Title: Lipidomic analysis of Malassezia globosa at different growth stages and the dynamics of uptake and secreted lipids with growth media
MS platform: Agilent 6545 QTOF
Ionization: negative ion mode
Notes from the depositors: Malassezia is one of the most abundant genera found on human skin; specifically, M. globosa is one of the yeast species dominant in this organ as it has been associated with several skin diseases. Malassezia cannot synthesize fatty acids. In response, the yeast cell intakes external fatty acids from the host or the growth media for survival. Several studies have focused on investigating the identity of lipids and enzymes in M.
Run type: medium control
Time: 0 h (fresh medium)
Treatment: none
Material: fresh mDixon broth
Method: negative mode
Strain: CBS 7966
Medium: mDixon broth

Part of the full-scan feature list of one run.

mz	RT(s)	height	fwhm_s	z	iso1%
400.271	224	2.5e3	4	1	27
348.233	224	1.6e3	4	-	-
397.233	224	1.5e3	4	-	-
473.096	224	1.3e3	5	-	-
293.178	224	1.2e3	5	-	-
375.251	225	2.4e3	3	1	25
380.243	225	1.7e3	5	1	33
399.273	225	1.3e3	3	-	-
268.266	225	1.2e3	3	-	-
356.263	225	2.5e3	3	1	26
338.252	225	2.1e3	3	-	-
426.249	225	1.9e3	2	-	-
647.500	225	1.0e3	4	-	-
326.189	225	9.7e2	4	-	-
426.266	226	1.7e3	4	-	-
475.095	226	1.5e3	4	-	-
451.307	226	1.2e3	4	-	-
182.988	226	1.1e3	5	-	-
121.041	227	1.2e3	2	-	-
297.243	228	1.1e3	3	-	-
157.872	229	9.9e2	7	-	-
105.017	231	1.1e3	4	-	-
174.828	232	1.4e3	10	-	-
172.830	232	2.6e3	25	-	-
161.004	232	1.0e3	8	-	-
373.261	233	1.6e3	4	-	-
187.004	236	1.1e3	5	-	-
130.000	237	9.8e2	3	-	-
417.287	237	1.5e3	4	1	27
146.965	238	1.1e3	4	-	-
107.026	239	1.4e3	3	-	-
461.314	242	1.5e3	4	-	-
343.268	243	1.2e3	2	-	-
174.024	243	1.3e3	6	-	-
109.041	244	1.8e3	2	-	-
175.022	245	1.6e3	4	-	-
505.340	245	1.3e3	3	-	-
297.225	246	1.7e3	4	-	-
343.231	246	1.2e3	6	-	-
386.242	246	1.2e3	4	-	-
225.186	246	2.1e3	3	-	-
387.237	246	1.7e3	3	-	-
384.243	247	1.3e3	4	-	-
795.543	247	1.2e3	5	1	57
549.365	247	1.1e3	4	1	24
385.241	248	1.4e3	5	-	-
174.007	249	1.1e3	4	-	-
148.008	250	1.0e3	2	-	-
130.041	251	9.8e2	7	-	-
218.032	251	1.4e3	1	-	-
176.019	251	1.3e3	3	-	-
106.041	253	1.1e3	2	-	-
315.255	253	2.7e3	4	1	28
299.260	254	1.3e3	5	-	-
499.113	254	1.1e3	6	-	-
426.286	255	1.8e3	4	1	28
452.285	255	1.6e3	2	1	41
374.249	255	1.2e3	3	-	-
327.256	255	1.0e3	4	-	-
501.111	255	9.7e2	4	-	-
677.550	255	2.6e3	3	1	37
382.279	255	2.0e3	4	1	39
406.259	255	1.6e3	4	-	-
423.250	255	1.1e3	5	1	34
452.265	255	1.1e3	4	-	-
699.531	255	9.6e2	3	1	65
364.268	256	1.5e3	5	1	33
155.874	256	1.2e3	6	-	-
294.281	256	9.8e2	4	-	-
452.280	256	2.0e3	3	1	35
401.267	256	2.2e3	4	-	-
298.248	257	1.3e3	4	-	-
174.828	259	1.7e3	7	-	-
223.798	259	1.6e3	9	-	-
119.025	259	1.1e3	2	-	-
246.027	259	1.2e3	7	-	-
179.014	259	1.1e3	1	-	-
187.003	261	1.3e3	4	-	-
969.008	261	1.1e3	1	-	-
221.024	261	9.9e2	5	-	-
569.302	263	1.3e3	4	-	-
447.335	264	1.2e3	3	-	-
175.003	265	1.6e3	8	-	-
146.036	265	1.0e3	2	-	-
327.275	266	1.6e3	3	-	-
295.229	266	1.0e3	7	-	-
247.025	266	9.8e2	13	-	-
115.921	266	9.8e2	3	-	-
249.021	267	1.2e3	8	-	-
180.923	270	1.2e3	2	-	-
175.003	272	1.5e3	1	-	-
233.009	275	1.0e3	2	-	-
838.586	275	1.0e3	4	1	54
105.017	276	1.1e3	12	-	-
130.000	277	1.0e3	9	-	-
177.017	277	1.2e3	5	-	-
411.257	279	1.0e3	4	-	-
119.025	280	1.0e3	7	-	-
247.024	281	9.6e2	5	-	-
219.029	281	1.4e3	3	-	-
298.248	282	1.6e3	6	-	-
159.021	282	1.0e3	4	-	-
107.025	283	1.4e3	3	-	-
220.027	283	1.1e3	4	-	-
225.795	284	1.0e3	10	-	-
838.586	286	1.6e3	4	1	52
569.301	286	1.3e3	4	-	-
116.025	288	1.2e3	2	-	-
255.234	288	2.3e3	5	-	-
167.836	288	1.5e3	12	-	-
218.032	291	1.1e3	4	-	-
173.829	292	9.6e2	4	-	-
146.965	294	1.2e3	3	-	-
175.004	294	1.1e3	4	-	-
177.017	294	1.1e3	5	-	-
247.022	294	1.0e3	2	-	-
1295.796	295	1.1e3	20	-	-
295.229	296	2.0e3	5	-	-
147.009	296	1.4e3	2	-	-
1251.770	297	1.2e3	17	1	72
838.584	298	2.1e3	4	1	44
171.832	298	1.4e3	5	-	-
569.302	298	1.0e3	5	1	58
115.921	300	1.1e3	3	-	-
218.030	300	1.4e3	3	-	-
109.041	301	1.9e3	5	-	-
180.923	301	1.1e3	2	-	-
414.302	301	1.0e3	5	-	-
1119.692	302	9.9e2	3	-	-
373.276	302	1.2e3	7	-	-
781.563	303	1.1e3	5	-	-
248.024	304	1.4e3	10	-	-
1296.800	304	1.0e3	4	-	-
116.026	306	1.2e3	4	-	-
838.586	308	1.2e3	5	-	-
104.021	310	1.1e3	5	-	-
285.245	310	2.2e3	6	-	-
174.024	311	1.5e3	2	-	-
129.021	312	1.4e3	3	-	-
182.988	313	1.4e3	8	-	-
799.565	315	1.2e3	4	-	-
201.023	315	1.7e3	3	-	-
220.027	315	1.6e3	3	-	-
174.007	317	1.1e3	9	-	-
121.041	318	1.1e3	2	-	-
297.244	318	1.1e3	8	-	-
246.027	319	1.2e3	3	-	-
105.017	319	1.4e3	2	-	-
177.017	320	9.6e2	5	-	-
247.025	321	1.2e3	21	-	-
174.024	321	1.2e3	2	-	-
191.016	322	9.7e2	4	-	-
173.027	322	1.1e3	2	-	-
116.026	323	1.6e3	2	-	-
247.024	325	1.2e3	3	-	-
781.563	325	2.0e3	3	-	-
248.025	325	1.5e3	3	-	-
187.003	327	1.2e3	2	-	-
176.020	327	1.2e3	4	-	-
104.021	330	1.1e3	3	-	-
480.246	330	1.1e3	5	-	-
223.798	331	1.5e3	5	-	-
293.179	331	9.7e2	7	-	-
264.967	331	9.6e2	6	-	-
481.242	331	9.9e2	3	-	-
133.010	331	2.2e3	6	-	-
105.017	331	1.6e3	3	-	-
437.235	332	1.1e3	4	-	-
146.012	332	1.0e3	21	-	-
168.836	333	2.8e3	4	-	-
147.009	333	1.1e3	3	-	-
146.966	336	1.3e3	2	-	-
174.828	336	1.7e3	4	-	-
186.007	338	1.0e3	3	-	-
248.024	340	1.7e3	8	-	-
187.003	340	1.1e3	2	-	-
130.996	340	2.2e3	2	-	-
661.419	340	1.4e3	3	1	33
175.021	343	1.2e3	12	-	-
277.218	344	2.4e3	4	-	-
246.026	344	1.2e3	3	-	-
386.223	345	1.2e3	5	-	-
425.254	346	1.5e3	4	1	41
387.220	347	1.0e3	4	-	-
109.041	347	1.6e3	5	-	-
177.016	347	1.2e3	4	-	-
130.041	347	1.0e3	3	-	-
293.179	348	1.0e3	8	-	-
248.025	350	1.6e3	2	-	-
617.392	351	1.1e3	7	1	61
187.004	351	1.3e3	7	-	-
247.023	352	1.1e3	7	-	-
969.603	352	1.3e3	4	-	-
705.445	353	2.1e3	7	1	52
837.523	353	2.5e3	5	-	-
661.419	353	1.7e3	6	1	43
219.030	353	1.6e3	2	-	-
881.551	353	1.9e3	5	1	59
925.576	353	1.6e3	4	1	51
794.500	354	1.8e3	4	1	29
